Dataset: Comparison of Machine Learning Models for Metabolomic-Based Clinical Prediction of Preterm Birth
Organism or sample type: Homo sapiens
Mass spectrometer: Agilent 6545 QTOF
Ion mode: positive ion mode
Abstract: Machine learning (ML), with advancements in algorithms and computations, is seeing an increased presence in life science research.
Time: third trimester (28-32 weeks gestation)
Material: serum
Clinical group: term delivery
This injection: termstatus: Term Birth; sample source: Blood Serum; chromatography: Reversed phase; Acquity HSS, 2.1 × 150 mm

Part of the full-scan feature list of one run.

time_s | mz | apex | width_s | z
642 | 694.477 | 1.1e3 | 10 | -
642 | 567.887 | 2.5e3 | 13 | 1
643 | 688.518 | 5.9e2 | 9 | -
643 | 685.462 | 5.3e2 | 13 | -
643 | 371.276 | 5.9e2 | 14 | -
643 | 693.475 | 3.5e3 | 10 | -
643 | 687.438 | 1.4e3 | 12 | -
643 | 465.956 | 8.3e2 | 13 | 3
644 | 568.389 | 1.4e3 | 14 | -
644 | 503.354 | 7.4e2 | 6 | -
644 | 544.005 | 5.3e2 | 17 | -
645 | 327.250 | 7.6e2 | 15 | -
645 | 684.961 | 6.9e2 | 12 | -
646 | 883.594 | 1.2e3 | 11 | 1
646 | 442.301 | 6.6e2 | 12 | -
646 | 397.197 | 5.5e2 | 5 | -
646 | 450.814 | 2.2e3 | 11 | -
647 | 549.355 | 1.2e3 | 12 | -
647 | 451.280 | 6.4e2 | 11 | -
647 | 665.927 | 1.4e3 | 12 | -
647 | 451.316 | 1.2e3 | 12 | 2
647 | 465.245 | 6.4e2 | 4 | -
648 | 335.124 | 1.5e3 | 3 | 1
648 | 662.947 | 8.6e2 | 14 | 2
648 | 546.376 | 1.5e3 | 13 | -
648 | 367.187 | 1.0e3 | 6 | -
648 | 454.295 | 8.2e2 | 13 | -
648 | 567.349 | 2.8e3 | 5 | 1
649 | 666.428 | 5.7e2 | 17 | -
649 | 529.329 | 6.1e2 | 17 | 3
650 | 665.425 | 1.9e3 | 13 | -
650 | 545.875 | 2.4e3 | 13 | -
651 | 537.361 | 6.4e2 | 13 | -
651 | 409.198 | 2.9e3 | 3 | 1
651 | 438.788 | 5.3e2 | 11 | -
651 | 546.877 | 5.7e2 | 12 | -
652 | 428.801 | 1.3e3 | 11 | -
652 | 514.654 | 7.0e2 | 14 | 3
652 | 650.451 | 6.4e2 | 9 | -
653 | 438.287 | 1.1e3 | 10 | -
653 | 429.303 | 7.3e2 | 10 | -
654 | 314.305 | 1.0e3 | 3 | -
654 | 643.412 | 2.5e3 | 14 | 1
654 | 649.448 | 2.0e3 | 10 | -
654 | 640.934 | 1.1e3 | 14 | -
654 | 611.375 | 7.3e2 | 3 | 1
655 | 269.247 | 1.0e3 | 4 | -
655 | 140.068 | 8.7e2 | 3 | -
655 | 518.367 | 6.1e2 | 3 | -
655 | 490.336 | 5.3e2 | 3 | -
655 | 725.405 | 5.1e2 | 2 | -
655 | 695.396 | 2.2e3 | 2 | 1
655 | 839.568 | 1.7e3 | 10 | 1
655 | 339.157 | 1.5e3 | 4 | 1
655 | 641.436 | 8.9e2 | 12 | -
655 | 739.422 | 6.5e2 | 3 | -
655 | 517.274 | 6.2e2 | 2 | -
655 | 465.245 | 3.2e3 | 4 | 1
655 | 515.347 | 7.0e2 | 10 | -
655 | 369.126 | 7.0e2 | 3 | -
656 | 643.914 | 1.6e3 | 12 | -
656 | 539.318 | 7.0e2 | 4 | -
656 | 91.008 | 9.5e2 | 67 | -
656 | 523.861 | 2.4e3 | 13 | 2
657 | 409.198 | 2.6e3 | 5 | 1
657 | 411.092 | 8.3e2 | 3 | -
657 | 200.084 | 7.6e2 | 5 | -
657 | 499.978 | 6.9e2 | 10 | -
658 | 324.216 | 2.6e3 | 5 | 1
658 | 363.111 | 7.1e2 | 5 | -
658 | 205.085 | 7.1e2 | 5 | -
658 | 317.114 | 6.7e2 | 5 | -
658 | 445.294 | 5.9e2 | 3 | -
658 | 526.841 | 2.8e3 | 13 | -
659 | 621.399 | 2.9e3 | 13 | 1
660 | 621.901 | 1.7e3 | 13 | -
660 | 253.143 | 9.6e2 | 4 | -
660 | 354.263 | 1.3e3 | 4 | -
660 | 619.423 | 9.5e2 | 14 | -
660 | 609.338 | 5.4e2 | 2 | -
661 | 500.313 | 5.9e2 | 11 | -
661 | 493.335 | 5.8e2 | 12 | -
661 | 618.921 | 1.2e3 | 15 | 1
662 | 795.542 | 1.5e3 | 11 | 1
662 | 355.245 | 5.9e2 | 5 | -
663 | 501.848 | 2.2e3 | 12 | -
663 | 409.265 | 2.0e3 | 11 | -
663 | 340.393 | 5.4e2 | 26 | -
664 | 605.422 | 8.8e2 | 8 | -
664 | 716.459 | 6.1e2 | 12 | -
664 | 502.350 | 1.2e3 | 13 | 2
664 | 409.767 | 9.4e2 | 11 | -
664 | 485.303 | 6.7e2 | 15 | -
665 | 327.228 | 1.3e3 | 4 | 1
666 | 504.828 | 2.6e3 | 12 | -
666 | 599.386 | 3.1e3 | 13 | 2
666 | 596.908 | 1.5e3 | 13 | -
667 | 283.224 | 2.8e3 | 5 | 1
668 | 694.947 | 6.7e2 | 15 | -
668 | 327.250 | 5.9e2 | 13 | -
